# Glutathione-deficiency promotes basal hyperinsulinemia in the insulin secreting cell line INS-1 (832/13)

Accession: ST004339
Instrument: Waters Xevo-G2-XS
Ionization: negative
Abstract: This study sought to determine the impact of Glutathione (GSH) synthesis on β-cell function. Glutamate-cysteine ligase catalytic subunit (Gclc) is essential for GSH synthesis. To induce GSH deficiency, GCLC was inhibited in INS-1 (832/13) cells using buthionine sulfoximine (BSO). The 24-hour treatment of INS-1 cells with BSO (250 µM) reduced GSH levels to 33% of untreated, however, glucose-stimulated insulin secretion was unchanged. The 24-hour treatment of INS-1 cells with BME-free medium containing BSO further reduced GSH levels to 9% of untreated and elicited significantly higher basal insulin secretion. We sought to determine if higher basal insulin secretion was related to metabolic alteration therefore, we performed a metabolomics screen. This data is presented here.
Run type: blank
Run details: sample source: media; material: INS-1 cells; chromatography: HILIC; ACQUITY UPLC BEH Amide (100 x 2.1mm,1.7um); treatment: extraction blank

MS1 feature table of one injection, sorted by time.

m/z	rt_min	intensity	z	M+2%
481.304	0.44	9.6e3	1	-
422.213	0.44	7.0e3	-	-
905.515	0.44	5.7e3	-	-
286.134	0.44	4.9e3	-	-
437.222	0.44	3.9e3	-	-
597.397	0.45	1.7e4	1	-
213.967	0.45	1.1e4	-	-
181.055	0.45	1.1e4	-	-
410.165	0.45	9.3e3	-	-
1035.561	0.45	9.0e3	1	-
359.148	0.45	8.3e3	-	-
501.317	0.45	7.1e3	1	-
252.804	0.45	6.9e3	-	-
574.196	0.45	6.8e3	-	-
445.249	0.45	5.1e3	-	-
377.244	0.45	4.8e3	-	-
755.371	0.45	4.0e3	1	-
1049.569	0.45	4.0e3	-	-
329.826	0.45	3.3e4	-	-
328.827	0.45	2.7e4	-	-
459.269	0.45	2.0e4	-	-
431.231	0.45	1.4e4	-	-
1021.543	0.45	1.2e4	1	-
541.347	0.45	6.1e3	-	-
603.411	0.45	4.8e3	1	-
254.800	0.45	4.3e3	-	-
250.805	0.45	4.0e3	-	-
495.339	0.45	3.2e3	-	-
567.305	0.45	3.1e3	-	-
205.162	0.46	1.7e4	-	-
167.040	0.46	1.6e4	-	-
1007.528	0.46	1.3e4	1	-
170.006	0.46	1.2e4	-	-
476.271	0.46	1.0e4	-	-
225.061	0.46	9.5e3	-	-
183.262	0.46	9.1e3	-	-
479.262	0.46	8.8e3	-	-
527.329	0.46	8.8e3	-	-
349.209	0.46	8.6e3	-	-
741.354	0.46	4.7e3	-	-
425.113	0.46	3.7e3	-	-
196.021	0.46	3.5e3	-	-
314.691	0.46	3.3e4	-	-
314.497	0.46	2.9e4	-	-
283.104	0.46	2.8e4	-	-
467.309	0.46	1.4e4	-	-
993.511	0.46	1.2e4	-	-
979.500	0.46	8.5e3	1	-
499.300	0.46	6.5e3	-	-
117.035	0.46	5.1e3	-	-
259.103	0.46	3.9e3	-	-
133.067	0.46	3.9e3	-	-
379.159	0.47	3.7e4	1	-
186.025	0.47	2.7e4	-	-
279.163	0.47	2.0e4	-	-
1197.776	0.47	1.4e4	1	32
272.123	0.47	1.3e4	2	-
345.133	0.47	6.8e3	-	-
965.486	0.47	4.9e3	-	-
291.109	0.47	3.6e3	-	-
347.132	0.47	3.3e3	-	-
415.201	0.47	3.0e3	-	-
209.030	0.47	2.9e3	-	-
287.146	0.47	3.0e4	-	-
281.144	0.47	2.2e4	-	-
279.166	0.47	1.8e4	-	-
617.298	0.47	1.7e4	1	-
1189.773	0.47	1.6e4	1	44
571.358	0.47	5.6e3	-	-
987.632	0.48	2.3e4	1	-
234.045	0.48	2.3e4	-	-
557.342	0.48	2.2e4	1	-
961.615	0.48	1.2e4	1	-
775.086	0.48	9.3e3	-	-
911.579	0.48	8.2e3	-	-
953.572	0.48	7.6e3	-	-
951.582	0.48	7.5e3	-	-
219.178	0.48	7.4e3	-	-
701.068	0.48	6.8e3	-	-
625.069	0.48	5.8e3	-	-
669.344	0.48	4.4e3	-	-
1135.723	0.48	4.3e3	-	-
697.443	0.48	4.3e3	-	-
433.267	0.48	2.8e4	-	-
255.071	0.48	2.6e4	-	-
619.060	0.48	2.2e4	1	24
711.453	0.48	2.2e4	1	-
693.081	0.48	1.8e4	1	-
545.045	0.48	1.6e4	-	-
80.966	0.48	1.3e4	-	-
587.349	0.48	1.2e4	1	-
985.617	0.48	1.1e4	1	-
459.328	0.48	1.1e4	-	-
929.591	0.48	1.0e4	1	-
493.348	0.48	9.8e3	-	-
254.908	0.48	7.1e3	-	-
241.219	0.48	3.5e3	-	-
228.986	0.49	2.8e4	-	-
242.018	0.49	1.8e4	-	-
280.135	0.49	1.8e4	-	-
859.551	0.49	1.7e4	-	-
469.044	0.49	1.6e4	-	-
611.077	0.49	1.4e4	1	35
709.440	0.49	1.3e4	1	-
599.065	0.49	1.2e4	-	-
363.225	0.49	1.2e4	-	-
112.986	0.49	7.0e3	-	-
561.317	0.49	6.4e3	-	-
669.353	0.49	6.0e3	1	-
114.935	0.49	4.3e3	-	-
282.254	0.49	4.0e3	-	-
94.980	0.49	3.0e4	-	-
537.058	0.49	2.7e4	1	25
256.240	0.49	2.5e4	-	-
548.068	0.49	2.2e4	-	-
242.015	0.49	2.0e4	-	-
410.141	0.49	1.7e4	-	-
456.147	0.49	1.4e4	-	-
76.970	0.49	1.3e4	-	-
470.162	0.49	1.1e4	-	-
521.278	0.49	1.0e4	-	-
441.043	0.49	9.7e3	-	-
208.978	0.49	7.8e3	-	-
254.911	0.49	6.6e3	-	-
605.382	0.49	6.3e3	-	-
395.088	0.49	6.2e3	-	-
688.355	0.49	3.7e3	-	-
314.877	0.49	3.6e3	-	-
341.188	0.50	3.2e4	-	-
447.070	0.50	2.3e4	1	-
439.045	0.50	2.2e4	-	-
455.051	0.50	1.8e4	-	-
293.182	0.50	1.4e4	-	-
405.272	0.50	1.0e4	-	-
466.066	0.50	9.1e3	-	-
553.314	0.50	8.8e3	1	-
464.040	0.50	8.8e3	-	-
248.082	0.50	5.4e3	-	-
494.241	0.50	5.0e3	-	-
602.370	0.50	4.7e3	-	-
547.264	0.50	4.6e3	-	-
381.036	0.50	3.7e4	1	-
274.130	0.50	3.2e4	-	-
489.282	0.50	3.1e4	1	-
367.030	0.50	3.1e4	-	-
205.162	0.50	2.6e4	-	-
236.098	0.50	2.1e4	-	-
513.324	0.50	1.9e4	-	-
628.331	0.50	1.8e4	1	-
357.019	0.50	1.7e4	1	-
693.396	0.50	1.3e4	-	-
701.436	0.50	1.0e4	-	-
873.526	0.50	1.0e4	1	-
569.247	0.50	9.6e3	-	-
537.288	0.50	9.6e3	1	-
220.149	0.50	9.5e3	-	-
660.321	0.50	9.5e3	-	-
725.431	0.50	8.3e3	-	-
492.225	0.50	5.8e3	-	-
599.304	0.50	5.7e3	-	-
450.299	0.50	5.3e3	-	-
497.297	0.50	3.0e3	-	-
152.986	0.51	3.1e4	-	-
573.335	0.51	2.7e4	-	-
475.268	0.51	2.0e4	-	-
195.082	0.51	1.6e4	-	-
392.047	0.51	1.5e4	-	-
211.009	0.51	1.4e4	-	-
282.997	0.51	1.3e4	-	-
91.022	0.51	1.2e4	-	-
276.174	0.51	1.2e4	-	-
433.219	0.51	8.4e3	-	-
580.336	0.51	8.4e3	-	-
368.133	0.51	8.1e3	-	-
507.287	0.51	7.7e3	-	-
197.157	0.51	7.5e3	-	-
463.232	0.51	6.5e3	-	-
433.020	0.51	4.8e3	-	-
399.228	0.51	4.4e3	-	-
445.212	0.51	3.4e3	-	-
361.182	0.52	2.7e4	1	-
386.142	0.52	2.5e4	-	-
612.332	0.52	1.8e4	1	-
164.037	0.52	1.8e4	-	-
644.325	0.52	1.2e4	-	-
377.177	0.52	9.1e3	-	-
285.134	0.52	6.1e3	-	-
293.052	0.52	2.2e4	-	-
333.153	0.52	1.9e4	-	-
395.246	0.52	1.2e4	-	-
316.162	0.52	7.0e3	-	-
198.075	0.52	5.3e3	-	-
384.127	0.52	4.8e3	-	-
84.950	0.54	3.6e4	-	-
405.154	0.54	3.5e4	-	-
638.329	0.54	3.2e4	1	-
360.170	0.54	2.7e4	-	-
451.453	0.54	1.9e4	-	-
304.204	0.54	1.8e4	-	-
495.242	0.54	1.6e4	1	-
